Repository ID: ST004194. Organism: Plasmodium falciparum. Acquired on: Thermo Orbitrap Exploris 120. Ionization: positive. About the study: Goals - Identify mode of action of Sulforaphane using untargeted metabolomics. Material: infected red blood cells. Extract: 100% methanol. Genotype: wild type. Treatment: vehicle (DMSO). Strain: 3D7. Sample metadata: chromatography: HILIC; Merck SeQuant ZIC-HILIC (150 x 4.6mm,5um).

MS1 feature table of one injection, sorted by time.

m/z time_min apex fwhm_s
262.645 7.02 3.5e5 12
462.158 7.07 3.2e5 16
104.107 7.07 2.7e5 27
536.166 7.08 1.4e6 119
612.182 7.08 8.0e5 88
626.234 7.08 2.6e5 26
303.153 7.10 1.4e6 24
453.364 7.10 8.6e5 39
513.238 7.10 7.4e5 22
340.273 7.10 6.4e5 89
128.071 7.10 6.0e5 110
686.201 7.10 5.1e5 111
227.183 7.10 4.3e5 51
213.178 7.10 4.3e5 32
272.161 7.10 3.3e5 25
72.044 7.10 3.2e5 66
343.161 7.11 2.4e6 19
328.139 7.11 8.7e5 19
151.061 7.11 5.7e5 11
190.107 7.11 4.0e5 90
227.170 7.11 2.8e5 21
463.352 7.13 3.7e5 31
424.187 7.13 3.4e5 58
501.266 7.13 3.2e5 18
118.086 7.14 2.9e6 22
462.349 7.14 2.2e6 39
572.227 7.14 2.2e5 16
594.210 7.14 2.1e5 16
361.139 7.16 5.1e5 16
212.088 7.16 4.3e5 14
382.201 7.16 3.3e5 51
340.747 7.16 2.7e5 18
250.051 7.17 7.0e5 65
671.724 7.17 2.4e5 5
725.573 7.19 7.3e5 97
199.217 7.19 7.2e5 76
276.728 7.19 6.0e5 13
497.337 7.19 4.3e5 96
215.175 7.19 4.0e5 103
229.182 7.19 3.2e5 15
625.323 7.20 9.8e5 16
342.265 7.20 2.3e5 73
452.322 7.22 4.4e5 115
412.797 7.22 3.8e5 21
475.873 7.22 2.9e5 32
699.256 7.22 2.6e5 78
245.150 7.22 2.4e5 48
425.179 7.22 2.4e5 38
212.089 7.25 4.3e5 20
227.185 7.25 2.2e5 35
222.112 7.27 6.1e5 97
236.190 7.27 2.3e5 23
315.159 7.28 2.6e5 51
340.750 7.28 2.3e5 11
626.326 7.30 2.9e5 22
340.242 7.30 2.8e5 37
99.055 7.30 2.6e5 59
89.071 7.31 8.2e5 95
445.165 7.31 5.4e5 67
679.550 7.31 4.7e5 16
453.376 7.31 2.7e5 29
136.062 7.33 2.2e6 13
423.183 7.33 2.1e6 72
235.689 7.33 7.8e5 46
655.345 7.34 3.0e5 19
498.341 7.34 2.4e5 70
234.077 7.37 2.3e6 81
308.091 7.37 2.4e5 46
118.086 7.39 2.7e6 6
395.215 7.39 2.2e6 19
300.278 7.39 5.3e5 105
695.229 7.39 3.6e5 5
198.149 7.39 3.0e5 84
347.150 7.39 2.8e5 14
355.223 7.40 6.3e5 25
288.093 7.40 5.3e5 87
172.116 7.40 3.8e5 107
404.275 7.40 2.7e5 21
340.775 7.40 2.6e5 15
411.189 7.42 3.3e5 16
243.170 7.42 3.0e5 27
277.199 7.42 2.7e5 93
418.291 7.43 2.3e6 21
298.151 7.43 1.0e6 18
150.112 7.43 7.9e5 16
687.851 7.43 2.6e5 15
667.421 7.43 2.4e5 9
724.570 7.45 2.0e6 96
499.405 7.45 7.0e5 64
428.276 7.45 4.2e5 84
312.192 7.45 3.0e5 24
793.974 7.45 2.9e5 20
462.317 7.45 2.9e5 22
687.727 7.45 2.4e5 6
726.576 7.45 2.1e5 23
760.647 7.46 3.0e5 10
278.211 7.46 2.1e5 5
113.107 7.48 8.5e5 99
628.286 7.48 7.7e5 32
464.173 7.48 3.8e5 21
212.104 7.48 2.2e5 28
118.086 7.49 3.0e6 37
229.155 7.49 3.0e6 15
104.071 7.49 1.8e6 41
118.123 7.49 1.6e6 111
276.196 7.49 1.3e6 100
112.087 7.49 1.3e6 101
255.145 7.49 1.2e6 27
74.096 7.49 1.1e6 69
88.076 7.49 1.1e6 113
554.286 7.49 9.5e5 17
175.108 7.49 6.9e5 22
194.085 7.49 6.7e5 90
145.097 7.49 4.4e5 104
162.076 7.49 3.2e5 23
210.134 7.49 2.2e5 14
340.750 7.49 2.1e5 12
212.121 7.51 1.1e6 16
72.081 7.51 1.1e6 66
423.235 7.51 9.2e5 15
212.089 7.51 5.8e5 36
698.526 7.51 5.5e5 36
227.168 7.51 4.2e5 51
246.145 7.51 3.8e5 47
330.060 7.51 3.4e5 14
541.148 7.51 2.3e5 14
245.186 7.53 5.1e5 54
505.243 7.53 5.0e5 16
651.339 7.53 3.8e5 26
340.747 7.53 3.0e5 26
695.356 7.53 2.7e5 7
144.982 7.54 2.3e6 45
269.080 7.54 1.5e6 18
683.264 7.54 2.6e5 6
146.081 7.54 2.1e5 42
171.113 7.56 3.1e6 10
90.091 7.56 2.9e6 101
95.060 7.56 1.3e6 39
344.201 7.56 1.1e6 16
166.089 7.56 1.1e6 77
114.066 7.56 8.0e5 11
133.133 7.56 5.7e5 119
199.181 7.56 4.2e5 116
389.812 7.56 3.4e5 34
286.176 7.56 3.0e5 19
511.108 7.56 2.6e5 9
241.085 7.56 2.6e5 14
116.071 7.56 2.6e5 38
629.290 7.56 2.2e5 29
453.327 7.57 8.1e5 47
549.748 7.57 7.7e5 12
237.196 7.57 4.9e5 65
679.550 7.57 4.4e5 8
617.871 7.57 3.4e5 10
352.165 7.57 2.8e5 10
340.774 7.57 2.5e5 10
348.773 7.59 7.4e5 49
212.090 7.59 5.7e5 8
340.249 7.59 4.6e5 6
343.307 7.59 2.5e5 51
507.179 7.59 2.1e5 5
277.062 7.60 8.3e5 17
472.176 7.60 5.7e5 13
238.099 7.60 2.4e5 70
400.219 7.60 2.3e5 31
261.088 7.62 2.1e6 23
413.207 7.62 7.2e5 10
186.124 7.62 7.1e5 109
213.123 7.62 5.1e5 36
229.182 7.62 3.6e5 24
794.118 7.62 3.2e5 9
215.094 7.62 2.9e5 21
331.254 7.62 2.9e5 30
568.159 7.62 2.3e5 9
276.144 7.63 8.4e5 25
272.233 7.63 4.7e5 58
687.727 7.63 4.3e5 6
617.982 7.63 3.4e5 10
948.373 7.63 3.4e5 13
484.244 7.63 2.7e5 16
493.244 7.63 2.6e5 6
443.217 7.63 2.1e5 14
499.187 7.65 1.9e6 32
342.169 7.65 1.8e6 30
581.297 7.65 1.5e6 10
710.275 7.65 8.1e5 10
515.161 7.65 6.2e5 14
694.979 7.65 5.1e5 14
327.206 7.65 3.3e5 16
694.728 7.65 2.8e5 17
532.254 7.66 1.3e6 15
409.212 7.66 1.1e6 21
538.119 7.66 5.4e5 24
492.188 7.66 3.3e5 13
625.237 7.66 2.8e5 98
225.098 7.68 7.6e5 24
327.170 7.68 5.4e5 23
114.091 7.68 4.1e5 112
694.854 7.68 3.6e5 29
349.274 7.68 3.6e5 23
684.382 7.68 3.6e5 8
540.117 7.68 2.9e5 15
498.402 7.69 2.0e6 98
212.100 7.69 4.1e5 13
491.184 7.71 1.4e6 16
738.289 7.71 8.2e5 41
729.283 7.71 4.3e5 16
219.097 7.71 4.0e5 25
739.282 7.71 3.7e5 20
590.815 7.71 3.0e5 14
680.013 7.71 3.0e5 30
453.364 7.72 8.3e5 52
240.632 7.72 3.1e5 16
381.177 7.72 2.9e5 27
432.307 7.74 6.2e5 97
679.550 7.74 5.4e5 11
686.301 7.74 2.9e5 9
805.351 7.74 2.7e5 8
491.300 7.74 2.2e5 6
688.293 7.75 1.9e6 29
684.682 7.75 4.7e5 7
687.850 7.75 3.9e5 6
526.874 7.75 3.7e5 6
350.268 7.75 3.6e5 32
760.759 7.75 3.4e5 7
893.396 7.75 2.9e5 17
170.140 7.75 2.5e5 20
214.091 7.77 2.9e6 78
230.248 7.77 1.0e6 37
804.349 7.77 8.7e5 10
239.073 7.77 6.6e5 3
679.473 7.77 5.8e5 49
624.236 7.77 5.3e5 130
940.398 7.77 3.2e5 6
103.054 7.77 3.0e5 15
319.140 7.77 2.7e5 12
785.971 7.77 2.6e5 5
578.274 7.77 2.6e5 58
211.181 7.77 2.5e5 17
760.536 7.78 6.5e5 9
960.893 7.78 2.8e5 10
297.159 7.78 2.4e5 8
689.296 7.80 6.1e5 16
760.312 7.80 4.0e5 7
453.193 7.80 3.7e5 20
853.329 7.80 2.8e5 9
846.341 7.80 2.8e5 6
270.148 7.80 2.5e5 12
477.169 7.80 2.2e5 9
880.383 7.81 9.9e5 14
276.101 7.81 9.7e5 16
239.091 7.81 9.4e5 11
432.184 7.81 5.2e5 13
231.134 7.81 3.4e5 62
760.221 7.81 2.9e5 7
90.091 7.83 2.2e6 7
340.247 7.83 5.1e5 11
213.095 7.83 5.1e5 12
192.138 7.83 4.7e5 38
658.616 7.83 4.4e5 7
618.423 7.83 3.9e5 11
924.400 7.83 3.3e5 16
182.190 7.83 3.1e5 30
229.182 7.83 3.1e5 11
419.204 7.83 2.9e5 34
435.333 7.83 2.4e5 5
917.894 7.83 2.4e5 6
262.165 7.85 1.4e6 15
244.111 7.85 5.1e5 14
399.188 7.85 5.1e5 18
685.301 7.85 4.8e5 22
695.228 7.85 4.0e5 9
687.201 7.85 3.2e5 107
965.394 7.85 3.0e5 13
477.160 7.85 2.5e5 8
286.160 7.85 2.2e5 7
697.522 7.86 1.3e6 38
129.102 7.86 3.3e5 62
298.154 7.86 2.5e5 7
452.190 7.88 1.8e6 28
797.843 7.88 8.4e5 12
760.647 7.88 7.6e5 3
923.900 7.88 6.0e5 7
855.601 7.88 5.6e5 5
617.871 7.88 4.7e5 5
917.394 7.88 4.1e5 5
885.410 7.88 2.7e5 17
1042.452 7.89 6.7e5 5
964.394 7.89 4.1e5 22
684.482 7.89 4.1e5 12
845.844 7.89 3.2e5 18
383.138 7.89 3.1e5 11
567.281 7.89 2.3e5 15
312.265 7.91 4.1e5 31
678.350 7.92 1.1e6 29
239.133 7.92 8.8e5 9
302.125 7.92 7.9e5 7
924.899 7.92 2.3e5 8
90.091 7.94 1.7e6 19
130.050 7.94 6.7e5 28
1043.448 7.94 4.6e5 5
239.088 7.95 2.1e6 5
138.043 7.95 9.2e5 11
976.388 7.95 7.1e5 34
466.278 7.95 6.4e5 9
939.896 7.95 6.0e5 12
329.182 7.95 4.5e5 4
297.159 7.95 3.4e5 5
821.848 7.95 3.0e5 13
79.479 7.97 2.9e6 13
194.118 7.97 9.2e5 7
145.134 7.97 7.7e5 13
240.117 7.97 7.0e5 10
684.382 7.97 6.5e5 5
350.186 7.97 5.5e5 28
526.373 7.97 4.1e5 26
213.095 7.97 3.3e5 9
239.150 7.98 8.5e5 7
855.476 7.98 8.4e5 6
273.084 7.98 6.8e5 9
285.167 7.98 5.4e5 20
239.061 8.00 5.5e5 15
517.192 8.00 2.6e5 9
441.254 8.01 1.3e6 23
1034.436 8.01 9.7e5 6
239.173 8.01 5.4e5 11
926.391 8.01 5.2e5 26
239.085 8.03 1.6e6 13
719.303 8.03 9.0e5 6
137.042 8.03 6.3e5 5
452.199 8.03 5.7e5 7
940.898 8.03 5.2e5 20
466.197 8.03 4.4e5 6
229.155 8.03 2.9e5 11
698.255 8.04 3.6e5 32
820.848 8.06 5.4e5 15
239.092 8.07 2.7e6 11
477.175 8.07 1.4e6 23
239.148 8.07 1.1e6 14
845.343 8.07 3.2e5 25
159.149 8.10 8.4e5 7
239.165 8.10 5.9e5 15
144.102 8.10 5.3e5 9
753.259 8.10 5.0e5 23
477.278 8.12 4.6e5 6
472.357 8.12 4.4e5 12
221.096 8.13 5.3e5 23
119.302 8.13 4.6e5 15
477.149 8.13 4.3e5 14
239.087 8.15 2.7e6 8
855.225 8.15 6.7e5 11
106.046 8.15 3.7e5 9
847.401 8.16 1.1e6 17
239.078 8.18 1.9e6 5
239.180 8.18 7.1e5 20
964.394 8.18 5.2e5 6
119.302 8.18 4.6e5 6
239.060 8.19 1.1e6 11
462.349 8.22 8.5e5 12
848.396 8.22 7.0e5 14
1034.769 8.22 4.7e5 22
99.091 8.25 8.5e5 14
133.134 8.25 5.8e5 9
239.080 8.27 2.0e6 18
584.438 8.27 1.2e6 14
899.900 8.27 1.0e6 15
239.175 8.27 6.4e5 21
481.196 8.29 1.9e6 24
780.851 8.29 1.6e6 15
477.169 8.29 1.3e6 10
715.805 8.29 9.3e5 18
239.182 8.29 8.1e5 11
221.096 8.29 5.1e5 7
1033.436 8.30 1.7e6 14
1032.768 8.30 1.4e6 8
152.038 8.32 8.2e5 15
900.401 8.32 7.4e5 19
954.070 8.32 7.4e5 11
781.852 8.33 9.1e5 10
1035.101 8.35 5.4e5 5
465.274 8.36 2.6e6 41
105.934 8.36 1.6e6 28
79.590 8.36 1.5e6 32
221.096 8.36 1.1e6 4
81.977 8.36 8.3e5 25
475.189 8.36 5.5e5 6
237.091 8.38 1.2e6 37
1034.436 8.38 1.1e6 12
242.099 8.38 1.1e6 25
79.701 8.38 6.3e5 30
239.128 8.39 2.8e6 10
957.399 8.39 1.2e6 7
106.046 8.39 4.1e5 12
203.081 8.41 1.5e6 25
477.246 8.41 1.1e6 15
203.086 8.42 2.7e6 34
400.175 8.42 7.2e5 7
162.076 8.42 5.1e5 14
213.124 8.42 3.6e5 5
477.240 8.44 1.3e6 36
